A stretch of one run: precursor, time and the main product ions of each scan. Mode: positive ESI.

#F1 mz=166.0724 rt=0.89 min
166.072=100
148.075=1
138.055=1
124.048=1

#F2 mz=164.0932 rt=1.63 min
164.092=100
146.059=1
140.061=1
136.075=1

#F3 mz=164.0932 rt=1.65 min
164.106=16
164.093=100
164.072=17
163.054=3

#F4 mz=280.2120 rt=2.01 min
280.214=100
262.201=14
204.159=35
186.148=2
184.096=1
146.117=1
128.106=2

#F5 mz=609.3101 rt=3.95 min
609.307=100

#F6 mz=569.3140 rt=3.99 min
569.312=100

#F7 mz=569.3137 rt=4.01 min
569.312=100

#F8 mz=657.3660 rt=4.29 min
657.364=100
193.064=1

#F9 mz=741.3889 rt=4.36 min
741.386=100

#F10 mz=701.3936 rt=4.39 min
701.391=100

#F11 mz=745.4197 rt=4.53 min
745.416=100

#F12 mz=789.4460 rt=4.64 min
789.624=3
789.565=3
789.442=100

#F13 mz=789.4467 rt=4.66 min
789.622=4
789.565=4
789.442=100

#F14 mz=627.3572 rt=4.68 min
627.352=100
453.197=1

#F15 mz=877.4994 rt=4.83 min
877.706=3
877.494=100

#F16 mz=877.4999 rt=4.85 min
877.706=3
877.494=100

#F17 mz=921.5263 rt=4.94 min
921.521=100

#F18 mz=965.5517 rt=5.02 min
965.792=4
965.712=5
965.546=100

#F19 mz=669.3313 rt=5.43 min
669.328=100

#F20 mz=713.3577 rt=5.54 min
713.354=100

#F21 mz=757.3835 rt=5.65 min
757.376=100

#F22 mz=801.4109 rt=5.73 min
801.404=100

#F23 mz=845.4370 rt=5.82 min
845.426=100

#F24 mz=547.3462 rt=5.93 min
547.343=100

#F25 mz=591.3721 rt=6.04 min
591.370=100

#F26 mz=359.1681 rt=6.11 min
359.170=100
342.175=1
205.091=1

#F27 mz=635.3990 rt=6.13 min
635.396=100
389.095=1

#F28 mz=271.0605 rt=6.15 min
271.060=100
253.099=1
249.117=1
243.076=6
229.060=2

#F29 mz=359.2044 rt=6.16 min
359.203=100
359.168=13

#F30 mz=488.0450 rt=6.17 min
411.286=41
389.094=42
369.273=49
352.235=41
337.211=53
311.235=39
308.208=100
293.188=38
277.192=30
263.176=44
262.125=19
229.129=16
218.100=25
74.947=16

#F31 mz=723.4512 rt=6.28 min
723.447=100
302.968=1
188.812=1
161.871=1
64.904=1

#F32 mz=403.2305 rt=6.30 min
403.230=100
403.193=13

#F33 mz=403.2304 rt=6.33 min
403.231=100
403.191=22

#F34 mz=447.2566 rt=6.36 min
447.401=3
447.367=5
447.287=100
447.243=91

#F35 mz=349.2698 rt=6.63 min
349.269=18
216.159=82
160.133=100
142.123=2

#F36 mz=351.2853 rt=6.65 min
336.063=36
323.090=100
319.165=42
319.060=17
313.272=11
308.067=24
307.094=33
220.118=11
218.174=38
160.132=46
81.878=13
71.090=10
62.061=18
51.921=11

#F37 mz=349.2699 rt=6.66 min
349.269=19
216.159=82
160.133=100
142.122=2

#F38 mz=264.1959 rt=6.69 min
264.194=100
58.065=14

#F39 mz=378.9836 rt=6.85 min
364.837=9
347.135=86
319.945=10
305.125=13
263.883=100
246.168=14
231.912=9
229.979=9
221.234=14
212.106=9
190.148=9
160.133=13
144.100=9
110.027=10

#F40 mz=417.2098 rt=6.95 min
417.254=81
417.200=100

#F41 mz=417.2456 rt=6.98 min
417.312=3
417.253=100
417.198=90

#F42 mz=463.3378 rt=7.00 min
274.200=100
216.159=92
160.132=4
142.121=10

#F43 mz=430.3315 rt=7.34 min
430.330=100
397.859=2
342.834=2
312.275=2
302.176=2
277.306=2
272.283=2
247.193=2
245.927=2
192.200=2
129.079=2
118.944=2
90.121=2
78.016=2

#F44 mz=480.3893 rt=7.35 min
480.387=100
479.306=2

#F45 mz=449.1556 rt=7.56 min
449.153=6
444.149=57
426.138=76
421.133=100
408.127=7
403.122=34
401.105=3
385.110=3
383.096=15
381.081=3
369.081=3
367.106=2
365.086=5

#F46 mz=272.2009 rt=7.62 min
272.200=100
215.142=1

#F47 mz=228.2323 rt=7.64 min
228.231=100
228.177=3
228.095=12
228.077=33
227.999=14
227.084=2
227.059=1

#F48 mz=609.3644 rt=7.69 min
609.358=26
603.773=5
485.283=41
484.278=100
360.197=9
359.195=31
334.311=4
296.688=4
212.231=6
206.951=5
201.204=3
81.967=3
76.028=4
67.885=3

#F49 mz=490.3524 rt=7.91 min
472.339=14
430.329=100
412.319=23
401.302=2
383.293=26
273.220=25
255.209=5
161.097=2

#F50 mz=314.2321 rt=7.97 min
314.233=63
256.162=8
255.158=36
158.117=2
153.127=3
117.052=8
100.045=7
99.048=21
99.042=100
85.031=4
85.026=13

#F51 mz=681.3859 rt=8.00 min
681.395=23
557.300=4
556.298=44
555.289=5
499.295=11
498.294=95
497.285=3
374.210=21
373.208=100
372.201=55
371.195=13
184.096=2

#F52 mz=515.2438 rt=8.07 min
515.242=27
500.240=3
499.238=47
498.235=100
497.232=4

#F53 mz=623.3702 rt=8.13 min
623.377=18
499.298=26
498.294=100
497.283=2
374.213=9
373.210=40
372.202=8
371.196=2

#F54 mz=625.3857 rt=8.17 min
625.384=31
500.300=100
499.297=44
498.295=9
375.217=18
374.213=22
373.210=9

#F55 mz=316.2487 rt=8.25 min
316.227=4
316.144=10
316.094=55
316.031=100
315.099=11
315.019=8

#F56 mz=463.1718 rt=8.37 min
455.995=48
445.264=75
431.240=26
291.213=59
290.209=39
274.200=67
185.015=26
153.067=28
152.057=100
137.866=25
121.039=57
97.113=27
55.999=25
51.944=28

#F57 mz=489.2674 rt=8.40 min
489.335=11
489.265=100

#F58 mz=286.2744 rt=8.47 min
286.273=100
286.132=5
286.066=13
285.071=2

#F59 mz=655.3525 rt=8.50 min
655.359=19
523.232=14
349.157=100
321.163=2
307.146=26
291.169=2
224.073=59
182.063=8
173.070=3

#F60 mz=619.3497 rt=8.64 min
546.293=3
495.268=12
494.263=100
493.251=4
462.233=3
371.195=9
315.169=3
313.153=18

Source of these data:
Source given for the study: environmental samples
Instrument: LTQ Orbitrap Elite
Material: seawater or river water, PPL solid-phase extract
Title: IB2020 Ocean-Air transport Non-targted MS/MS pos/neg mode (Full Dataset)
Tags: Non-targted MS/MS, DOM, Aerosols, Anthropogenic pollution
